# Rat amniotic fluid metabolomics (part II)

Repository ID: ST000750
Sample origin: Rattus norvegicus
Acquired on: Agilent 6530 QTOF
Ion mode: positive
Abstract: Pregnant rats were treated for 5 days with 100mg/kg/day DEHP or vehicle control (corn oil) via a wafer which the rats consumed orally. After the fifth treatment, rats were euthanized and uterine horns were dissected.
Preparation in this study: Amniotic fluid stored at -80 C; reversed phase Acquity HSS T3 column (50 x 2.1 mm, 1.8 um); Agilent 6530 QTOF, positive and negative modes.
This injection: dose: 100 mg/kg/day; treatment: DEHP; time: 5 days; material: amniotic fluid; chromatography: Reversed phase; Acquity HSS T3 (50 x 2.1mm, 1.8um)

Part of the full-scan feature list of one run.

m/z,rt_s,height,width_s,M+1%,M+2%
86.958,1615,1.6e3,5,-,-
309.210,1616,2.9e3,28,-,-
147.952,1616,3.4e3,7,-,-
142.030,1616,1.7e3,3,-,-
158.996,1617,3.0e3,77,-,-
117.956,1617,2.1e3,4,-,-
360.322,1618,4.2e3,4,-,-
337.234,1618,1.8e3,3,-,-
144.065,1618,2.8e3,7,-,-
127.980,1619,6.1e3,6,-,-
147.979,1619,1.9e3,5,-,-
128.979,1620,2.3e3,37,-,-
712.571,1620,2.0e3,39,-,-
168.014,1620,1.7e3,4,-,-
420.319,1621,3.9e3,11,27,-
801.684,1621,2.6e3,11,-,-
427.827,1622,2.2e3,10,-,-
290.934,1622,2.0e3,11,-,-
815.698,1622,2.3e3,9,57,31
711.566,1623,3.7e3,41,-,-
272.945,1623,3.2e3,6,-,-
133.972,1623,2.1e3,9,-,-
427.326,1623,3.6e3,9,-,-
420.819,1623,2.5e3,8,-,-
286.929,1624,1.6e3,24,-,-
168.016,1625,1.8e3,10,-,-
395.225,1625,2.0e3,37,-,-
229.943,1626,2.8e3,14,-,-
902.725,1626,2.2e3,23,-,-
239.145,1626,1.7e3,5,-,-
136.063,1627,1.9e3,42,-,-
272.947,1627,3.4e3,14,-,-
694.561,1628,4.8e3,56,-,-
337.233,1628,1.6e3,6,-,-
146.957,1629,2.4e3,31,-,-
270.935,1630,2.4e3,103,-,-
171.100,1630,1.7e3,7,-,-
318.947,1630,1.8e3,15,-,-
290.938,1631,1.8e3,8,-,-
147.956,1632,3.8e3,40,-,-
